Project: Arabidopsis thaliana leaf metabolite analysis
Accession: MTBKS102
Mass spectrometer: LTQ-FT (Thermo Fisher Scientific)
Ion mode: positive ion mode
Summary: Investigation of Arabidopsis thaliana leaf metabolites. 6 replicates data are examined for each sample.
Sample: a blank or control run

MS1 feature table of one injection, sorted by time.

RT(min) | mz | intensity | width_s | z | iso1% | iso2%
0.15 | 1123.740 | 5.3e3 | 5 | - | - | -
0.17 | 814.987 | 8.3e3 | 6 | - | - | -
0.20 | 1118.724 | 7.2e3 | 6 | - | - | -
0.20 | 810.465 | 5.9e3 | 9 | - | - | -
0.25 | 1239.539 | 1.1e4 | 10 | - | - | -
0.25 | 609.250 | 7.5e3 | 5 | - | - | -
0.28 | 1126.688 | 1.3e4 | 16 | - | - | -
0.28 | 1186.651 | 9.7e3 | 10 | - | - | -
0.35 | 819.416 | 1.1e4 | 11 | - | - | -
0.40 | 265.955 | 1.7e4 | 7 | - | - | -
0.43 | 812.423 | 1.3e4 | 15 | - | - | -
0.46 | 1121.172 | 1.6e4 | 8 | - | - | -
0.48 | 1124.627 | 8.2e3 | 13 | - | - | -
0.51 | 953.423 | 1.9e4 | 8 | - | - | -
0.51 | 1118.719 | 1.4e4 | 10 | - | - | -
0.54 | 222.948 | 6.6e3 | 17 | - | - | -
0.54 | 224.945 | 6.6e3 | 17 | - | - | -
0.55 | 816.984 | 8.0e3 | 15 | - | - | -
0.58 | 1126.688 | 1.1e4 | 20 | - | - | -
0.61 | 265.955 | 2.0e4 | 6 | - | - | -
0.61 | 626.345 | 8.7e3 | 17 | - | - | -
0.63 | 397.213 | 8.3e3 | 12 | - | - | -
0.66 | 570.828 | 1.2e4 | 18 | - | - | -
0.68 | 1120.673 | 1.3e4 | 9 | 2 | 116 | -
0.68 | 1103.651 | 7.6e3 | 22 | - | - | -
0.68 | 1101.791 | 6.6e3 | 6 | - | - | -
0.68 | 810.967 | 4.9e3 | 6 | - | - | -
0.69 | 608.268 | 1.7e4 | 50 | - | - | -
0.69 | 1124.630 | 6.9e3 | 18 | - | - | -
0.69 | 609.330 | 3.4e3 | 7 | - | - | -
0.71 | 553.931 | 1.9e4 | 28 | - | - | -
0.71 | 830.392 | 1.7e4 | 31 | - | - | -
0.71 | 814.988 | 6.7e3 | 13 | - | - | -
0.71 | 609.235 | 4.6e3 | 18 | - | - | -
0.74 | 1360.760 | 7.2e3 | 13 | - | - | -
0.77 | 810.369 | 9.3e3 | 9 | - | - | -
0.77 | 1239.537 | 8.9e3 | 4 | - | - | -
0.77 | 222.948 | 6.0e3 | 10 | - | - | -
0.79 | 808.407 | 1.3e4 | 29 | - | - | -
0.83 | 1119.727 | 9.1e3 | 11 | - | - | -
0.85 | 280.006 | 7.7e3 | 7 | - | - | -
0.85 | 680.348 | 7.5e3 | 8 | - | - | -
0.85 | 809.411 | 5.5e3 | 5 | - | - | -
0.93 | 269.948 | 8.0e3 | 8 | - | - | -
0.95 | 626.347 | 9.9e3 | 6 | - | - | -
0.96 | 607.274 | 9.7e3 | 5 | - | - | -
0.96 | 810.364 | 8.2e3 | 6 | - | - | -
0.96 | 611.271 | 6.1e3 | 7 | - | - | -
0.98 | 609.248 | 6.2e3 | 6 | - | - | -
1.08 | 1120.668 | 1.1e4 | 7 | - | - | -
1.08 | 1124.626 | 5.8e3 | 26 | - | - | -
1.08 | 609.229 | 4.2e3 | 7 | - | - | -
1.18 | 309.993 | 6.9e3 | 12 | - | - | -
1.21 | 810.366 | 5.5e3 | 10 | - | - | -
1.22 | 810.387 | 2.0e4 | 14 | - | - | -
1.22 | 626.344 | 8.7e3 | 8 | - | - | -
1.22 | 1101.563 | 5.2e3 | 11 | - | - | -
1.24 | 307.996 | 4.4e3 | 13 | - | - | -
1.25 | 1361.263 | 1.3e4 | 15 | - | - | -
1.25 | 1186.650 | 7.1e3 | 4 | - | - | -
1.25 | 269.948 | 7.1e3 | 8 | - | - | -
1.25 | 267.953 | 5.2e3 | 5 | - | - | -
1.29 | 1361.763 | 8.7e3 | 6 | - | - | -
1.29 | 235.181 | 7.2e3 | 10 | - | - | -
1.30 | 809.410 | 6.6e3 | 13 | - | - | -
1.32 | 570.827 | 1.4e4 | 16 | - | - | -
1.32 | 1120.672 | 1.2e4 | 7 | - | - | -
1.36 | 311.001 | 1.1e4 | 31 | - | - | -
1.36 | 1118.723 | 1.0e4 | 15 | - | - | -
1.41 | 267.951 | 2.0e4 | 9 | - | - | -
1.41 | 1103.653 | 8.2e3 | 11 | - | - | -
1.41 | 1141.662 | 6.4e3 | 7 | - | - | -
1.42 | 810.362 | 7.1e3 | 15 | - | - | -
1.44 | 811.390 | 1.1e4 | 17 | - | - | -
1.52 | 265.955 | 1.9e4 | 6 | - | - | -
1.53 | 1123.625 | 1.1e4 | 60 | - | - | -
1.55 | 810.363 | 1.1e4 | 5 | - | - | -
1.60 | 267.952 | 1.6e4 | 4 | - | - | -
1.63 | 953.430 | 1.4e4 | 4 | - | - | -
1.69 | 1361.763 | 1.6e4 | 6 | - | - | -
1.69 | 808.406 | 1.5e4 | 14 | - | - | -
1.69 | 609.237 | 1.1e4 | 8 | - | - | -
1.76 | 1124.628 | 9.6e3 | 23 | - | - | -
1.83 | 267.951 | 2.1e4 | 16 | - | - | -
1.83 | 570.827 | 1.7e4 | 13 | - | - | -
1.83 | 610.268 | 1.2e4 | 25 | - | - | -
1.83 | 1141.661 | 7.9e3 | 14 | - | - | -
1.84 | 609.310 | 4.5e3 | 11 | - | - | -
1.86 | 397.212 | 9.2e3 | 8 | - | - | -
1.91 | 625.277 | 1.1e4 | 9 | - | - | -
1.91 | 269.948 | 7.5e3 | 5 | - | - | -
1.92 | 265.954 | 1.9e4 | 8 | - | - | -
1.92 | 1361.262 | 1.1e4 | 11 | - | - | -
1.92 | 626.344 | 8.9e3 | 11 | - | - | -
1.92 | 816.984 | 6.4e3 | 7 | - | - | -
1.95 | 608.268 | 1.2e4 | 17 | - | - | -
1.95 | 280.006 | 7.0e3 | 8 | - | - | -
1.97 | 309.004 | 9.5e3 | 21 | - | - | -
1.97 | 309.992 | 5.8e3 | 19 | - | - | -
2.00 | 1126.688 | 1.3e4 | 22 | - | - | -
2.00 | 1121.670 | 7.2e3 | 5 | - | - | -
2.01 | 307.996 | 5.1e3 | 16 | - | - | -
2.03 | 814.987 | 9.1e3 | 13 | - | - | -
2.08 | 609.322 | 4.4e3 | 9 | - | - | -
2.09 | 808.406 | 1.8e4 | 22 | - | - | -
2.09 | 810.870 | 7.1e3 | 7 | - | - | -
2.11 | 609.341 | 5.8e3 | 11 | - | - | -
2.18 | 1103.203 | 6.0e3 | 10 | - | - | -
2.19 | 610.269 | 1.4e4 | 13 | - | - | -
2.24 | 1102.647 | 1.6e4 | 11 | 1 | 37 | -
2.30 | 608.270 | 1.4e4 | 8 | - | - | -
2.32 | 267.951 | 1.9e4 | 13 | - | - | -
2.32 | 1185.651 | 1.2e4 | 17 | - | - | -
2.38 | 609.321 | 6.1e3 | 7 | - | - | -
2.42 | 609.245 | 5.7e3 | 8 | - | - | -
2.45 | 570.828 | 1.4e4 | 12 | - | - | -
2.48 | 810.387 | 2.1e4 | 26 | - | - | -
2.48 | 269.948 | 6.8e3 | 9 | - | - | -
2.53 | 610.253 | 6.4e3 | 12 | - | - | -
2.53 | 810.255 | 6.1e3 | 8 | - | - | -
2.53 | 610.217 | 6.0e3 | 10 | - | - | -
2.53 | 811.368 | 4.7e3 | 10 | - | - | -
2.54 | 267.951 | 2.1e4 | 10 | - | - | -
2.54 | 265.954 | 1.9e4 | 6 | - | - | -
2.54 | 808.407 | 1.6e4 | 30 | - | - | -
2.54 | 307.996 | 6.9e3 | 6 | - | - | -
2.56 | 811.385 | 7.4e3 | 6 | - | - | -
2.61 | 267.952 | 2.1e4 | 7 | - | - | -
2.63 | 1123.625 | 1.2e4 | 28 | - | - | -
2.67 | 818.915 | 1.9e4 | 30 | - | - | -
2.69 | 1118.722 | 1.1e4 | 9 | - | - | -
2.72 | 1102.647 | 1.8e4 | 37 | - | - | -
2.78 | 265.955 | 6.7e3 | 6 | - | - | -
2.79 | 1185.649 | 1.2e4 | 21 | - | - | -
2.81 | 812.423 | 1.5e4 | 85 | - | - | -
2.82 | 553.931 | 1.9e4 | 10 | - | - | -
2.82 | 610.268 | 1.6e4 | 16 | - | - | -
2.84 | 267.951 | 2.0e4 | 17 | - | - | -
2.86 | 1361.264 | 1.2e4 | 8 | - | - | -
2.90 | 1118.723 | 1.3e4 | 14 | - | - | -
2.92 | 1103.649 | 8.0e3 | 14 | - | - | -
2.93 | 1126.688 | 1.2e4 | 7 | - | - | -
2.93 | 269.948 | 8.3e3 | 10 | - | - | -
2.95 | 265.954 | 1.6e4 | 7 | - | - | -
3.06 | 267.951 | 1.9e4 | 15 | - | - | -
3.06 | 819.420 | 8.9e3 | 4 | - | - | -
3.08 | 553.932 | 1.6e4 | 8 | - | - | -
3.08 | 811.392 | 1.1e4 | 9 | - | - | -
3.11 | 265.954 | 1.8e4 | 5 | - | - | -
3.13 | 810.387 | 1.9e4 | 13 | - | - | -
3.14 | 1185.650 | 1.5e4 | 15 | - | - | -
3.27 | 1120.670 | 1.3e4 | 10 | - | - | -
3.27 | 1124.627 | 1.0e4 | 17 | - | - | -
3.27 | 1103.650 | 7.8e3 | 8 | - | - | -
3.30 | 610.267 | 1.0e4 | 16 | - | - | -
3.34 | 953.427 | 1.4e4 | 7 | - | - | -
3.36 | 811.470 | 4.3e3 | 8 | - | - | -
3.39 | 1362.264 | 5.7e3 | 7 | - | - | -
3.40 | 626.345 | 1.2e4 | 7 | - | - | -
3.40 | 814.990 | 7.4e3 | 6 | - | - | -
3.40 | 810.970 | 6.4e3 | 7 | - | - | -
3.43 | 553.931 | 1.8e4 | 14 | - | - | -
3.43 | 608.268 | 1.4e4 | 18 | - | - | -
3.43 | 397.213 | 9.7e3 | 6 | - | - | -
3.43 | 609.252 | 7.7e3 | 6 | - | - | -
3.43 | 269.948 | 7.3e3 | 13 | - | - | -
3.43 | 609.247 | 6.1e3 | 9 | - | - | -
3.43 | 810.372 | 6.0e3 | 5 | - | - | -
3.45 | 265.955 | 1.7e4 | 11 | - | - | -
3.45 | 309.004 | 1.2e4 | 13 | - | - | -
3.45 | 810.358 | 6.1e3 | 8 | 2 | 82 | -
3.47 | 821.407 | 5.0e3 | 4 | - | - | -
3.47 | 309.993 | 4.3e3 | 6 | - | - | -
3.50 | 609.363 | 6.3e3 | 7 | - | - | -
3.50 | 611.302 | 4.3e3 | 7 | - | - | -
3.51 | 810.087 | 5.3e3 | 7 | - | - | -
3.51 | 810.335 | 4.8e3 | 7 | - | - | -
3.53 | 830.392 | 1.7e4 | 45 | - | - | -
3.58 | 267.951 | 2.0e4 | 21 | - | - | -
3.58 | 1121.172 | 1.1e4 | 9 | - | - | -
3.60 | 265.954 | 2.1e4 | 31 | - | - | -
3.61 | 267.951 | 2.1e4 | 5 | - | - | -
3.66 | 811.389 | 1.2e4 | 15 | - | - | -
3.66 | 1103.654 | 7.5e3 | 26 | - | - | -
3.67 | 1123.624 | 1.7e4 | 5 | 1 | 61 | -
3.69 | 1126.688 | 1.3e4 | 19 | - | - | -
3.81 | 267.951 | 2.0e4 | 8 | - | - | -
3.81 | 265.954 | 1.8e4 | 20 | - | - | -
3.81 | 608.270 | 1.3e4 | 9 | - | - | -
3.81 | 609.313 | 6.9e3 | 11 | - | - | -
3.89 | 1186.650 | 1.4e4 | 7 | - | - | -
3.91 | 1121.172 | 1.9e4 | 15 | - | - | -
3.95 | 1126.689 | 1.1e4 | 4 | - | - | -
4.03 | 267.951 | 1.2e4 | 6 | - | - | -
4.09 | 608.268 | 1.2e4 | 16 | - | - | -
4.09 | 309.993 | 4.6e3 | 11 | - | - | -
4.15 | 310.000 | 1.0e4 | 7 | - | - | -
4.17 | 1118.723 | 1.1e4 | 18 | - | - | -
4.18 | 1126.688 | 1.5e4 | 28 | - | - | -
4.18 | 1120.673 | 1.5e4 | 11 | 2 | 130 | -
